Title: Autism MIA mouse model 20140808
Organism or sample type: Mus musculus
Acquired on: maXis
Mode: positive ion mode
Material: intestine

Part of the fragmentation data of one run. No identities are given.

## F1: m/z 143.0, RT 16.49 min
m/e | 76.2 | 102.0 | 104.0 | 107.0 | 116.0 | 122.0 | 125.0 | 125.1 | 126.0 | 126.0 | 132.0 | 132.5 | 134.0 | 141.0 | 143.0
I | 28 | 41 | 42 | 48 | 40 | 83 | 100 | 15 | 39 | 31 | 61 | 40 | 46 | 25 | 40

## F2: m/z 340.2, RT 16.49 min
m/e | 110.3 | 194.9 | 237.9 | 249.1 | 251.9 | 260.9 | 269.9 | 291.9 | 294.9 | 295.1 | 297.1 | 299.9 | 300.9 | 306.2 | 306.9 | 308.9 | 316.9 | 321.9 | 328.4 | 330.9 | 334.5 | 340.2
I | 32 | 30 | 37 | 40 | 30 | 31 | 36 | 35 | 29 | 35 | 34 | 35 | 44 | 31 | 32 | 37 | 35 | 41 | 34 | 32 | 36 | 100

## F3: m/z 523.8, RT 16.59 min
m/e | 140.9 | 312.5 | 339.5 | 347.0 | 403.0 | 459.9 | 465.0 | 467.9 | 480.5 | 480.5 | 481.0 | 481.0 | 489.5 | 490.3 | 498.5 | 499.0 | 507.5 | 507.5 | 508.0 | 510.0 | 512.0 | 519.0
I | 40 | 41 | 40 | 44 | 50 | 44 | 45 | 41 | 52 | 43 | 46 | 52 | 48 | 46 | 97 | 92 | 100 | 46 | 51 | 41 | 45 | 43

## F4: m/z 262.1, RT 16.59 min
m/e | 153.1 | 166.0 | 173.0 | 184.1 | 199.0 | 200.9 | 201.1 | 202.0 | 202.1 | 202.1 | 219.1 | 221.9 | 223.1 | 226.9 | 234.9 | 237.0 | 246.4 | 247.6 | 248.1 | 250.4 | 250.9 | 258.3
I | 37 | 37 | 42 | 37 | 37 | 75 | 32 | 39 | 42 | 100 | 43 | 37 | 37 | 32 | 37 | 32 | 32 | 34 | 41 | 37 | 34 | 33

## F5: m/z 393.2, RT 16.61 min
m/e | 45.2 | 54.9 | 85.7 | 150.1 | 166.1 | 194.9 | 230.9 | 240.1 | 268.9 | 273.2 | 275.2 | 286.9 | 321.4 | 331.2 | 349.9 | 361.9 | 362.2 | 363.9 | 368.9 | 369.9 | 370.2 | 380.9
I | 40 | 40 | 42 | 40 | 49 | 44 | 41 | 40 | 50 | 100 | 40 | 52 | 52 | 43 | 53 | 50 | 42 | 55 | 42 | 46 | 42 | 41

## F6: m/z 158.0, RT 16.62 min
m/e | 48.3 | 81.1 | 98.0 | 99.0 | 105.0 | 107.0 | 107.0 | 115.5 | 115.5 | 116.0 | 117.0 | 124.5 | 125.0 | 129.0 | 134.0 | 134.5 | 136.5 | 142.5 | 146.0 | 146.1 | 153.0 | 156.0
I | 36 | 27 | 28 | 29 | 30 | 50 | 36 | 30 | 33 | 56 | 27 | 27 | 58 | 31 | 100 | 28 | 31 | 36 | 27 | 28 | 35 | 27

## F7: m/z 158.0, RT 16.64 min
m/e | 51.4 | 98.0 | 99.0 | 107.0 | 107.5 | 108.0 | 115.9 | 116.0 | 123.5 | 125.0 | 125.0 | 127.0 | 133.5 | 134.0 | 134.5 | 136.9 | 142.0 | 142.5 | 143.0 | 143.5 | 143.9 | 146.1
I | 20 | 48 | 27 | 31 | 23 | 23 | 19 | 67 | 26 | 29 | 26 | 20 | 27 | 100 | 26 | 21 | 23 | 20 | 22 | 23 | 21 | 22

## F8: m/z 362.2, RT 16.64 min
m/e | 55.0 | 166.1 | 216.1 | 243.0 | 251.9 | 282.9 | 286.0 | 287.5 | 291.9 | 295.9 | 298.0 | 298.9 | 313.9 | 313.9 | 314.0 | 314.4 | 329.6 | 336.9 | 343.1 | 346.9 | 360.7 | 362.2
I | 53 | 63 | 55 | 67 | 65 | 57 | 69 | 63 | 68 | 57 | 56 | 56 | 56 | 80 | 61 | 69 | 72 | 63 | 83 | 69 | 59 | 100

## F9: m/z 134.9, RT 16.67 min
m/e | 89.0 | 98.0 | 102.0 | 102.5 | 110.7 | 112.0 | 113.9 | 115.0 | 115.0 | 116.0 | 122.6 | 123.0 | 123.6 | 124.5 | 125.0 | 125.5 | 126.0 | 128.0 | 128.0 | 134.9 | 135.0
I | 61 | 60 | 36 | 7 | 7 | 52 | 14 | 45 | 43 | 54 | 79 | 57 | 56 | 55 | 100 | 71 | 65 | 19 | 43 | 56 | 42

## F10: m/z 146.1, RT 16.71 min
m/e | 65.3 | 89.0 | 104.0 | 106.5 | 107.0 | 111.0 | 116.0 | 116.9 | 119.3 | 122.0 | 125.0 | 126.0 | 130.0 | 133.0 | 134.0 | 134.9 | 142.5 | 143.0 | 144.0 | 144.0 | 146.1 | 146.1
I | 32 | 33 | 61 | 29 | 100 | 35 | 35 | 47 | 31 | 35 | 37 | 32 | 55 | 34 | 45 | 32 | 44 | 43 | 35 | 45 | 34 | 31

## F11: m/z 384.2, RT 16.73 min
m/e | 120.0 | 179.0 | 254.4 | 289.0 | 296.9 | 307.0 | 308.9 | 319.2 | 343.9 | 344.9 | 349.6 | 349.9 | 349.9 | 353.5 | 356.9 | 359.9 | 372.7 | 373.9 | 384.1 | 384.2 | 384.2 | 384.4
I | 29 | 32 | 42 | 33 | 32 | 34 | 34 | 31 | 30 | 36 | 34 | 31 | 36 | 29 | 44 | 35 | 34 | 35 | 35 | 32 | 100 | 36

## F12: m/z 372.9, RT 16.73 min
m/e | 78.1 | 198.0 | 243.1 | 252.6 | 263.9 | 270.0 | 288.9 | 290.9 | 301.1 | 302.1 | 307.0 | 318.9 | 324.4 | 334.9 | 336.9 | 338.9 | 345.2 | 353.7 | 354.9 | 355.5 | 356.9 | 357.1
I | 34 | 31 | 32 | 37 | 36 | 32 | 33 | 49 | 36 | 32 | 34 | 35 | 32 | 32 | 69 | 33 | 37 | 36 | 100 | 35 | 36 | 34

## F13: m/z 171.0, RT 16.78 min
m/e | 59.2 | 60.5 | 89.0 | 98.0 | 107.0 | 108.5 | 110.0 | 114.0 | 116.0 | 116.0 | 119.0 | 120.5 | 126.1 | 129.0 | 130.0 | 134.9 | 137.5 | 143.0 | 143.5 | 148.0 | 148.0 | 153.0
I | 28 | 21 | 32 | 29 | 29 | 30 | 21 | 24 | 21 | 27 | 27 | 31 | 21 | 23 | 49 | 100 | 23 | 26 | 22 | 22 | 30 | 26

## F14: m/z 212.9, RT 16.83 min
m/e | 98.0 | 107.0 | 124.0 | 125.0 | 125.5 | 127.0 | 129.1 | 134.0 | 134.5 | 135.0 | 136.9 | 143.0 | 143.5 | 157.9 | 169.0 | 173.0 | 173.9 | 176.5 | 186.0 | 187.0 | 194.9 | 213.0
I | 36 | 31 | 35 | 48 | 32 | 32 | 35 | 100 | 50 | 38 | 34 | 85 | 32 | 32 | 45 | 46 | 33 | 33 | 34 | 33 | 35 | 42

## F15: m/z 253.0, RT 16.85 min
m/e | 152.2 | 166.0 | 183.9 | 190.9 | 196.9 | 198.0 | 198.9 | 208.0 | 212.4 | 216.9 | 222.9 | 223.7 | 230.4 | 230.9 | 234.9 | 235.0 | 236.0 | 236.9 | 237.1 | 247.0 | 249.5 | 253.0
I | 23 | 23 | 23 | 23 | 25 | 27 | 66 | 24 | 26 | 85 | 25 | 28 | 25 | 27 | 72 | 24 | 42 | 45 | 22 | 23 | 27 | 100

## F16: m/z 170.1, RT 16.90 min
m/e | 88.5 | 95.1 | 95.7 | 97.0 | 105.0 | 107.0 | 116.0 | 119.5 | 125.0 | 130.0 | 134.9 | 136.1 | 137.0 | 146.5 | 146.5 | 147.0 | 149.0 | 150.0 | 152.7 | 153.0 | 155.0 | 155.1
I | 47 | 52 | 73 | 53 | 48 | 62 | 49 | 61 | 73 | 73 | 100 | 55 | 55 | 66 | 47 | 55 | 47 | 52 | 70 | 90 | 54 | 56

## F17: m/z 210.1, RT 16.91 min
m/e | 98.0 | 116.0 | 125.0 | 126.0 | 134.0 | 134.5 | 143.0 | 143.5 | 151.0 | 159.0 | 165.0 | 166.9 | 170.0 | 170.5 | 171.0 | 171.0 | 173.0 | 174.0 | 175.6 | 185.0 | 194.9 | 210.1
I | 45 | 56 | 100 | 35 | 45 | 42 | 89 | 42 | 36 | 41 | 43 | 69 | 44 | 50 | 46 | 40 | 41 | 48 | 37 | 45 | 50 | 46

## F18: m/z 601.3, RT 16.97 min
m/e | 225.1 | 227.1 | 242.1 | 255.1 | 285.1 | 299.1 | 301.1 | 302.2 | 360.1 | 364.9 | 412.2 | 473.5 | 503.3 | 506.8 | 520.8 | 529.2 | 531.2 | 546.3 | 568.5 | 593.4 | 599.7 | 601.3
I | 40 | 39 | 40 | 41 | 36 | 38 | 38 | 37 | 32 | 43 | 46 | 32 | 32 | 33 | 32 | 56 | 40 | 43 | 44 | 37 | 40 | 100

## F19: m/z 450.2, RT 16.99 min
m/e | 129.5 | 160.1 | 253.2 | 262.9 | 274.9 | 276.2 | 300.6 | 341.9 | 384.2 | 392.1 | 397.9 | 411.9 | 414.9 | 416.8 | 429.8 | 432.2 | 444.2 | 448.2 | 449.8 | 449.9 | 450.2 | 450.3
I | 29 | 33 | 34 | 29 | 39 | 30 | 30 | 33 | 29 | 29 | 29 | 33 | 44 | 28 | 28 | 33 | 30 | 38 | 33 | 29 | 100 | 28

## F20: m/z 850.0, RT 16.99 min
m/e | 270.2 | 291.0 | 381.2 | 432.2 | 517.8 | 542.3 | 564.8 | 612.1 | 621.8 | 658.7 | 685.2 | 724.7 | 743.2 | 744.7 | 745.8 | 749.7 | 769.1 | 806.7 | 808.0 | 809.0 | 810.0 | 850.0
I | 30 | 36 | 24 | 30 | 40 | 25 | 23 | 26 | 34 | 18 | 19 | 30 | 22 | 30 | 28 | 36 | 23 | 17 | 100 | 21 | 41 | 29

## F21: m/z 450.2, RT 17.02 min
m/e | 133.1 | 233.0 | 248.2 | 262.0 | 275.9 | 284.5 | 297.9 | 300.1 | 364.9 | 371.2 | 381.8 | 414.9 | 415.9 | 423.1 | 428.3 | 428.8 | 432.9 | 437.3 | 447.3 | 448.2 | 448.3 | 450.2
I | 20 | 17 | 16 | 14 | 16 | 15 | 15 | 19 | 14 | 18 | 16 | 14 | 36 | 15 | 18 | 22 | 19 | 14 | 15 | 14 | 16 | 100

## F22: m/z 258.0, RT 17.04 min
m/e | 59.5 | 71.4 | 110.0 | 134.0 | 160.0 | 170.9 | 186.1 | 186.9 | 191.9 | 194.9 | 196.1 | 201.6 | 216.9 | 218.2 | 231.4 | 234.9 | 238.2 | 244.9 | 246.4 | 253.9 | 254.0 | 256.0
I | 45 | 39 | 33 | 34 | 36 | 40 | 33 | 40 | 42 | 39 | 35 | 40 | 58 | 45 | 40 | 100 | 59 | 37 | 43 | 35 | 41 | 34

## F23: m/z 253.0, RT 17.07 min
m/e | 137.3 | 152.9 | 170.5 | 175.0 | 178.6 | 186.9 | 198.9 | 205.0 | 216.9 | 217.0 | 217.0 | 218.0 | 220.4 | 220.5 | 221.6 | 223.6 | 228.9 | 232.4 | 235.0 | 236.0 | 249.9 | 253.0
I | 15 | 15 | 14 | 17 | 14 | 16 | 18 | 15 | 80 | 14 | 14 | 16 | 16 | 15 | 16 | 14 | 14 | 16 | 100 | 23 | 16 | 42

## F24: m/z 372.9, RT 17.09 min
m/e | 198.5 | 208.9 | 213.1 | 217.0 | 230.9 | 233.0 | 263.3 | 289.4 | 308.9 | 327.9 | 336.9 | 338.2 | 340.7 | 348.2 | 354.9 | 356.9 | 357.9 | 364.9 | 370.2 | 370.9 | 372.9 | 373.0
I | 47 | 41 | 41 | 40 | 44 | 38 | 38 | 61 | 38 | 39 | 69 | 47 | 45 | 49 | 100 | 46 | 37 | 51 | 59 | 47 | 78 | 39

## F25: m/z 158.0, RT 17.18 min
m/e | 97.0 | 98.0 | 107.0 | 107.0 | 107.5 | 116.5 | 116.9 | 117.0 | 125.0 | 127.0 | 130.0 | 134.0 | 134.0 | 134.5 | 134.5 | 134.9 | 135.0 | 141.0 | 143.0 | 145.2 | 146.0 | 152.0
I | 28 | 41 | 24 | 19 | 23 | 19 | 24 | 20 | 27 | 22 | 23 | 100 | 26 | 20 | 22 | 35 | 41 | 20 | 41 | 19 | 24 | 20

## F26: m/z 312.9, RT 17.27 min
m/e | 101.6 | 105.1 | 139.0 | 177.1 | 194.9 | 224.9 | 258.9 | 264.9 | 266.0 | 267.9 | 270.4 | 276.9 | 280.4 | 282.4 | 286.9 | 290.9 | 291.9 | 292.9 | 293.9 | 294.9 | 295.9 | 312.9
I | 29 | 28 | 29 | 30 | 27 | 28 | 31 | 30 | 30 | 27 | 28 | 90 | 28 | 27 | 34 | 27 | 36 | 28 | 31 | 100 | 34 | 53

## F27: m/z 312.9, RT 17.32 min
m/e | 147.9 | 225.9 | 227.4 | 228.9 | 232.9 | 249.0 | 252.9 | 258.9 | 261.9 | 263.4 | 270.4 | 276.9 | 277.9 | 281.9 | 290.4 | 290.9 | 294.9 | 295.9 | 298.4 | 299.9 | 308.9 | 309.9
I | 31 | 31 | 37 | 36 | 32 | 33 | 33 | 68 | 36 | 41 | 36 | 100 | 48 | 37 | 37 | 33 | 85 | 51 | 35 | 31 | 36 | 36

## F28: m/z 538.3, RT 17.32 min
m/e | 278.5 | 294.5 | 330.1 | 330.5 | 368.9 | 402.1 | 410.8 | 421.8 | 486.2 | 489.5 | 490.0 | 498.5 | 498.9 | 499.5 | 501.5 | 507.5 | 508.5 | 510.0 | 510.1 | 510.5 | 516.4 | 519.0
I | 22 | 23 | 20 | 25 | 23 | 25 | 20 | 19 | 22 | 25 | 29 | 73 | 20 | 24 | 22 | 100 | 20 | 36 | 31 | 21 | 22 | 27

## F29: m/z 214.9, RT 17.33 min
m/e | 98.8 | 109.0 | 116.9 | 126.0 | 134.0 | 135.0 | 136.0 | 136.5 | 144.0 | 165.0 | 169.9 | 172.0 | 172.1 | 173.5 | 175.0 | 178.9 | 182.0 | 191.9 | 194.0 | 195.0 | 195.1 | 213.1
I | 34 | 34 | 34 | 100 | 66 | 77 | 40 | 36 | 45 | 38 | 41 | 50 | 50 | 41 | 70 | 42 | 38 | 38 | 34 | 39 | 41 | 41

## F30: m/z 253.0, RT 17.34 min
m/e | 84.2 | 127.3 | 134.9 | 164.0 | 174.9 | 180.9 | 186.7 | 195.9 | 198.9 | 199.9 | 205.5 | 216.9 | 222.9 | 224.4 | 226.1 | 228.0 | 232.9 | 235.0 | 235.9 | 236.9 | 238.0 | 253.0
I | 12 | 12 | 10 | 11 | 12 | 10 | 11 | 12 | 42 | 21 | 11 | 62 | 10 | 13 | 10 | 10 | 11 | 100 | 26 | 13 | 10 | 28

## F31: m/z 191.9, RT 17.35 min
m/e | 82.4 | 93.3 | 95.8 | 118.9 | 122.0 | 130.4 | 133.0 | 133.0 | 135.0 | 135.0 | 146.0 | 146.0 | 153.0 | 157.0 | 157.0 | 166.9 | 167.5 | 169.0 | 171.0 | 173.9 | 179.1 | 179.5
I | 29 | 25 | 32 | 35 | 43 | 44 | 33 | 30 | 100 | 31 | 32 | 21 | 34 | 30 | 24 | 28 | 32 | 27 | 26 | 52 | 30 | 38

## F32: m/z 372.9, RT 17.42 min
m/e | 98.0 | 141.2 | 144.0 | 233.9 | 261.9 | 266.9 | 288.0 | 288.9 | 297.1 | 297.9 | 309.9 | 316.9 | 323.9 | 329.0 | 332.1 | 334.1 | 337.9 | 337.9 | 350.0 | 354.9 | 362.7 | 372.9
I | 29 | 28 | 28 | 38 | 30 | 28 | 28 | 28 | 31 | 32 | 30 | 34 | 31 | 29 | 32 | 31 | 31 | 31 | 33 | 100 | 42 | 47

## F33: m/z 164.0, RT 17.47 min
m/e | 89.5 | 90.0 | 98.0 | 107.0 | 110.5 | 116.0 | 118.9 | 119.0 | 119.0 | 121.1 | 123.1 | 125.0 | 126.0 | 134.0 | 134.5 | 134.9 | 139.6 | 142.5 | 143.0 | 159.1 | 159.6 | 164.0
I | 45 | 47 | 43 | 38 | 43 | 82 | 45 | 48 | 43 | 53 | 43 | 100 | 51 | 44 | 46 | 49 | 46 | 55 | 44 | 43 | 41 | 43

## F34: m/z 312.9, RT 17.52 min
m/e | 185.0 | 257.7 | 258.9 | 259.9 | 259.9 | 266.5 | 270.4 | 270.9 | 273.1 | 276.9 | 278.9 | 280.9 | 281.6 | 282.5 | 288.9 | 291.1 | 293.0 | 294.9 | 296.2 | 300.9 | 302.0 | 312.9
I | 31 | 34 | 34 | 37 | 30 | 36 | 41 | 35 | 32 | 35 | 33 | 39 | 27 | 34 | 28 | 34 | 29 | 100 | 32 | 32 | 32 | 50

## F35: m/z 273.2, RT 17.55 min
m/e | 52.4 | 114.3 | 161.1 | 176.4 | 198.9 | 202.1 | 231.9 | 233.1 | 235.0 | 240.4 | 241.0 | 241.9 | 243.0 | 249.9 | 251.0 | 251.9 | 253.0 | 258.0 | 262.9 | 269.9 | 271.1 | 273.2
I | 35 | 28 | 37 | 28 | 44 | 29 | 32 | 28 | 100 | 28 | 38 | 32 | 29 | 40 | 41 | 28 | 31 | 42 | 33 | 35 | 29 | 57

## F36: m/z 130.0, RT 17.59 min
m/e | 51.1 | 52.2 | 64.6 | 69.3 | 89.0 | 90.0 | 96.5 | 106.5 | 111.0 | 116.5 | 116.9 | 117.0 | 128.1 | 130.2
I | 53 | 28 | 62 | 78 | 48 | 78 | 100 | 73 | 78 | 83 | 73 | 94 | 62 | 62

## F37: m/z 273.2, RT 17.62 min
m/e | 121.7 | 132.9 | 180.9 | 198.9 | 199.0 | 208.9 | 211.9 | 216.9 | 225.1 | 225.4 | 234.4 | 234.9 | 234.9 | 240.0 | 244.5 | 251.0 | 258.0 | 261.0 | 263.4 | 270.4 | 273.2 | 273.2
I | 25 | 23 | 23 | 29 | 26 | 23 | 23 | 26 | 28 | 27 | 24 | 24 | 50 | 24 | 28 | 26 | 27 | 27 | 23 | 28 | 100 | 44

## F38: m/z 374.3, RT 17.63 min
m/e | 82.9 | 144.2 | 182.1 | 221.2 | 261.6 | 269.0 | 281.7 | 290.9 | 304.0 | 305.5 | 311.9 | 317.1 | 318.9 | 325.1 | 330.2 | 344.7 | 354.9 | 355.9 | 356.9 | 357.9 | 374.1 | 374.3
I | 28 | 20 | 21 | 20 | 19 | 23 | 16 | 17 | 17 | 18 | 21 | 17 | 25 | 22 | 17 | 17 | 100 | 29 | 17 | 16 | 24 | 25

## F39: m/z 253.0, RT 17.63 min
m/e | 110.0 | 111.0 | 139.0 | 143.0 | 145.1 | 153.0 | 162.0 | 165.4 | 198.9 | 199.4 | 199.9 | 201.5 | 216.9 | 217.9 | 234.9 | 235.0 | 236.9 | 238.0 | 238.9 | 239.9 | 248.9 | 253.0
I | 16 | 17 | 18 | 17 | 17 | 22 | 17 | 22 | 43 | 17 | 43 | 17 | 48 | 26 | 100 | 30 | 26 | 20 | 21 | 36 | 23 | 74

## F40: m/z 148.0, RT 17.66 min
m/e | 69.5 | 98.5 | 105.5 | 106.0 | 110.0 | 115.0 | 115.9 | 116.5 | 121.5 | 125.0 | 127.0 | 128.0 | 130.0 | 130.6 | 130.7 | 134.0 | 139.6 | 143.0 | 143.5 | 144.5 | 146.1 | 148.0
I | 39 | 50 | 41 | 58 | 31 | 50 | 32 | 46 | 44 | 44 | 55 | 42 | 34 | 48 | 37 | 47 | 40 | 41 | 40 | 41 | 100 | 35

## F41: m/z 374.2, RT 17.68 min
m/e | 112.1 | 123.7 | 146.1 | 186.0 | 229.2 | 254.4 | 284.5 | 290.9 | 313.4 | 315.9 | 318.9 | 328.5 | 329.9 | 336.4 | 336.9 | 336.9 | 349.0 | 350.1 | 354.9 | 358.2 | 367.0 | 371.0
I | 41 | 33 | 40 | 36 | 35 | 48 | 48 | 34 | 45 | 34 | 33 | 43 | 36 | 48 | 59 | 100 | 36 | 34 | 56 | 36 | 42 | 35

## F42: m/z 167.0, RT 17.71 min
m/e | 80.7 | 85.0 | 100.0 | 101.1 | 109.0 | 124.1 | 125.5 | 126.0 | 127.0 | 131.0 | 134.0 | 135.0 | 136.6 | 137.0 | 143.0 | 143.1 | 144.0 | 147.0 | 147.0 | 152.1 | 156.0 | 159.5
I | 37 | 28 | 27 | 36 | 43 | 36 | 45 | 100 | 40 | 40 | 44 | 49 | 34 | 33 | 50 | 47 | 30 | 27 | 33 | 53 | 41 | 38

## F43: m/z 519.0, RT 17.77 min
m/e | 209.1 | 248.0 | 265.5 | 382.9 | 386.9 | 395.5 | 438.8 | 442.5 | 443.3 | 472.4 | 473.8 | 480.5 | 481.8 | 485.3 | 486.8 | 489.5 | 498.5 | 498.6 | 503.9 | 507.5 | 510.0 | 519.0
I | 31 | 30 | 43 | 31 | 33 | 37 | 35 | 55 | 35 | 33 | 48 | 35 | 31 | 39 | 35 | 34 | 71 | 31 | 44 | 100 | 38 | 35

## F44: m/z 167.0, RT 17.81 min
m/e | 86.6 | 99.0 | 102.2 | 108.0 | 117.5 | 125.0 | 126.0 | 127.5 | 129.0 | 131.0 | 134.0 | 135.0 | 135.9 | 136.0 | 143.0 | 143.9 | 144.0 | 144.0 | 145.5 | 153.0 | 156.6 | 165.1
I | 47 | 34 | 28 | 58 | 55 | 40 | 34 | 50 | 39 | 28 | 50 | 34 | 55 | 44 | 100 | 42 | 58 | 40 | 44 | 42 | 51 | 31

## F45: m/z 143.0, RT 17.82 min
m/e | 65.7 | 82.7 | 89.2 | 98.0 | 99.7 | 104.0 | 104.0 | 108.3 | 114.0 | 122.0 | 123.5 | 126.0 | 132.0 | 134.0 | 134.9 | 140.9 | 143.0 | 143.3
I | 5 | 31 | 44 | 37 | 20 | 38 | 36 | 9 | 29 | 32 | 39 | 25 | 100 | 56 | 17 | 23 | 51 | 11

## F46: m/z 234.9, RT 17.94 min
m/e | 98.0 | 117.9 | 128.8 | 144.1 | 145.0 | 168.9 | 169.9 | 171.0 | 176.9 | 180.9 | 181.0 | 191.9 | 193.9 | 196.5 | 198.9 | 201.4 | 204.4 | 210.0 | 210.5 | 222.9 | 232.9 | 234.9
I | 20 | 17 | 19 | 17 | 17 | 23 | 17 | 16 | 17 | 18 | 17 | 16 | 19 | 18 | 36 | 18 | 17 | 22 | 17 | 17 | 19 | 100

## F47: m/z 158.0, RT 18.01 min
m/e | 61.1 | 73.5 | 98.0 | 104.8 | 107.0 | 107.0 | 114.8 | 116.0 | 116.5 | 118.0 | 125.0 | 125.0 | 125.5 | 126.0 | 134.0 | 134.5 | 135.0 | 137.0 | 143.0 | 144.0 | 145.0 | 158.0
I | 24 | 25 | 24 | 25 | 27 | 32 | 27 | 100 | 23 | 23 | 93 | 25 | 23 | 27 | 52 | 30 | 24 | 28 | 73 | 32 | 23 | 25

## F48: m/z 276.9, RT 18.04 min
m/e | 70.0 | 134.9 | 140.9 | 153.0 | 163.0 | 198.9 | 202.0 | 212.5 | 213.9 | 216.9 | 216.9 | 217.0 | 217.0 | 232.6 | 235.0 | 235.9 | 235.9 | 251.1 | 251.9 | 260.9 | 266.4 | 267.0
I | 28 | 26 | 35 | 28 | 31 | 79 | 29 | 30 | 30 | 32 | 71 | 28 | 32 | 27 | 100 | 27 | 28 | 26 | 27 | 33 | 33 | 29

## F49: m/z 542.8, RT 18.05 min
m/e | 166.6 | 323.2 | 370.9 | 428.8 | 432.5 | 440.4 | 442.5 | 444.5 | 448.9 | 480.5 | 481.0 | 489.5 | 491.8 | 498.4 | 498.5 | 499.0 | 499.6 | 507.5 | 508.0 | 510.0 | 510.1 | 510.5
I | 21 | 18 | 19 | 18 | 22 | 21 | 20 | 20 | 25 | 21 | 21 | 39 | 18 | 18 | 100 | 36 | 18 | 55 | 18 | 19 | 24 | 18

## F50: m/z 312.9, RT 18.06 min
m/e | 51.1 | 226.4 | 233.9 | 234.4 | 251.9 | 256.4 | 258.9 | 259.9 | 269.9 | 270.4 | 271.0 | 274.1 | 276.9 | 281.4 | 281.9 | 282.9 | 287.9 | 290.9 | 291.9 | 294.9 | 297.0 | 312.9
I | 29 | 26 | 34 | 27 | 32 | 26 | 44 | 26 | 32 | 27 | 27 | 36 | 100 | 27 | 26 | 27 | 36 | 31 | 28 | 54 | 26 | 43

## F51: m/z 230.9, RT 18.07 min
m/e | 45.0 | 80.0 | 94.0 | 105.0 | 129.1 | 140.9 | 142.0 | 156.0 | 163.0 | 173.9 | 186.6 | 191.9 | 194.9 | 197.9 | 198.0 | 198.9 | 201.4 | 201.9 | 202.9 | 209.0 | 216.0 | 229.1
I | 35 | 39 | 42 | 35 | 43 | 34 | 35 | 34 | 46 | 41 | 47 | 50 | 47 | 50 | 35 | 50 | 39 | 44 | 38 | 38 | 50 | 100

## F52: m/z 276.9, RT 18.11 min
m/e | 68.1 | 73.2 | 119.8 | 132.7 | 162.9 | 177.5 | 180.9 | 195.9 | 198.9 | 199.0 | 216.7 | 220.9 | 223.1 | 228.9 | 230.6 | 235.0 | 236.0 | 236.5 | 253.0 | 258.0 | 274.9 | 276.9
I | 28 | 37 | 28 | 28 | 72 | 30 | 46 | 27 | 38 | 38 | 28 | 32 | 36 | 32 | 30 | 100 | 30 | 35 | 43 | 44 | 35 | 28

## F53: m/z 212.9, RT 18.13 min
m/e | 49.0 | 107.0 | 116.0 | 116.5 | 120.0 | 125.0 | 127.9 | 134.0 | 134.5 | 140.9 | 143.0 | 144.9 | 146.0 | 151.1 | 155.0 | 173.5 | 181.5 | 181.9 | 188.0 | 194.9 | 200.9 | 212.9
I | 55 | 88 | 50 | 51 | 47 | 81 | 48 | 100 | 85 | 64 | 51 | 66 | 47 | 50 | 52 | 49 | 49 | 51 | 53 | 47 | 54 | 62

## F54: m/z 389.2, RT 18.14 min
m/e | 149.0 | 197.9 | 288.2 | 290.9 | 291.9 | 295.2 | 300.4 | 301.9 | 303.6 | 319.6 | 324.1 | 327.9 | 328.4 | 336.4 | 336.9 | 352.0 | 359.2 | 364.7 | 364.9 | 376.1 | 377.2 | 389.2
I | 44 | 42 | 42 | 42 | 53 | 44 | 44 | 44 | 54 | 58 | 50 | 41 | 43 | 53 | 42 | 48 | 40 | 47 | 46 | 41 | 42 | 100

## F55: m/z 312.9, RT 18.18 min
m/e | 135.1 | 147.1 | 204.3 | 222.5 | 236.9 | 243.6 | 245.4 | 255.9 | 258.9 | 260.9 | 276.9 | 277.9 | 286.9 | 288.4 | 290.9 | 292.9 | 294.9 | 296.9 | 300.9 | 312.9 | 313.1 | 313.3
I | 32 | 26 | 30 | 29 | 37 | 30 | 32 | 31 | 30 | 31 | 75 | 29 | 27 | 27 | 35 | 29 | 100 | 34 | 26 | 73 | 26 | 30

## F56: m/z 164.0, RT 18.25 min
m/e | 89.0 | 98.0 | 107.0 | 110.0 | 112.0 | 114.2 | 117.0 | 125.0 | 125.5 | 126.5 | 128.1 | 132.5 | 134.0 | 134.5 | 137.0 | 139.6 | 143.0 | 143.5 | 144.0 | 148.6 | 149.6 | 159.5
I | 39 | 40 | 37 | 44 | 44 | 33 | 35 | 70 | 35 | 33 | 35 | 38 | 74 | 33 | 35 | 100 | 85 | 34 | 37 | 39 | 32 | 37

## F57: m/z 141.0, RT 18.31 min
m/e | 48.3 | 89.5 | 110.0 | 116.9 | 125.0 | 128.1 | 132.5 | 134.0 | 135.9 | 140.9
I | 43 | 34 | 38 | 34 | 43 | 44 | 58 | 100 | 25 | 38

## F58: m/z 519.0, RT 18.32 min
m/e | 58.3 | 128.1 | 269.0 | 407.8 | 408.3 | 437.5 | 438.5 | 451.5 | 461.2 | 465.8 | 474.8 | 480.5 | 490.0 | 494.8 | 498.3 | 498.5 | 498.7 | 499.0 | 501.5 | 503.3 | 507.5 | 510.0
I | 27 | 25 | 29 | 31 | 28 | 34 | 29 | 28 | 30 | 30 | 27 | 48 | 33 | 25 | 27 | 59 | 26 | 39 | 28 | 31 | 100 | 28

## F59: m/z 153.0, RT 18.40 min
m/e | 48.6 | 77.3 | 110.0 | 113.9 | 115.9 | 116.9 | 117.0 | 124.0 | 125.0 | 127.1 | 128.0 | 129.0 | 130.0 | 130.5 | 134.0 | 134.9 | 137.3 | 146.0 | 147.0 | 149.5 | 153.0 | 153.0
I | 5 | 50 | 24 | 31 | 38 | 59 | 54 | 12 | 17 | 17 | 21 | 31 | 31 | 44 | 50 | 52 | 13 | 39 | 41 | 33 | 100 | 18

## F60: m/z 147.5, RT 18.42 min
m/e | 45.5 | 53.9 | 68.1 | 106.0 | 107.0 | 110.0 | 116.0 | 116.9 | 118.1 | 124.0 | 125.0 | 126.0 | 127.0 | 129.0 | 130.0 | 134.0 | 134.0 | 134.9 | 144.5
I | 15 | 25 | 27 | 100 | 31 | 31 | 13 | 27 | 24 | 28 | 34 | 31 | 37 | 28 | 34 | 27 | 79 | 37 | 36

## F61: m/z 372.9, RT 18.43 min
m/e | 123.1 | 155.0 | 208.0 | 212.0 | 263.8 | 286.0 | 312.7 | 312.9 | 321.4 | 321.5 | 328.6 | 331.7 | 336.6 | 336.9 | 338.9 | 348.9 | 349.2 | 354.9 | 356.9 | 361.7 | 364.9 | 370.5
I | 45 | 59 | 39 | 42 | 39 | 47 | 39 | 41 | 100 | 45 | 54 | 44 | 55 | 55 | 40 | 45 | 54 | 61 | 53 | 45 | 47 | 56

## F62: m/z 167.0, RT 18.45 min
m/e | 60.1 | 85.0 | 108.0 | 118.0 | 122.0 | 126.0 | 127.5 | 130.6 | 134.9 | 137.0 | 139.6 | 141.5 | 142.1 | 143.0 | 144.0 | 147.0 | 147.5 | 154.0 | 156.5 | 164.5 | 166.6 | 167.0
I | 47 | 62 | 100 | 48 | 55 | 55 | 44 | 43 | 48 | 42 | 40 | 46 | 44 | 45 | 41 | 53 | 48 | 55 | 60 | 41 | 44 | 42

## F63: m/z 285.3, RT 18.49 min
m/e | 176.6 | 187.0 | 198.9 | 205.0 | 224.0 | 228.9 | 232.9 | 233.0 | 233.9 | 234.9 | 236.9 | 241.6 | 244.9 | 245.9 | 249.5 | 251.9 | 252.1 | 260.9 | 261.4 | 269.9 | 270.9 | 272.4
I | 43 | 50 | 37 | 38 | 40 | 37 | 39 | 35 | 43 | 40 | 34 | 37 | 40 | 49 | 48 | 48 | 48 | 100 | 45 | 52 | 45 | 41
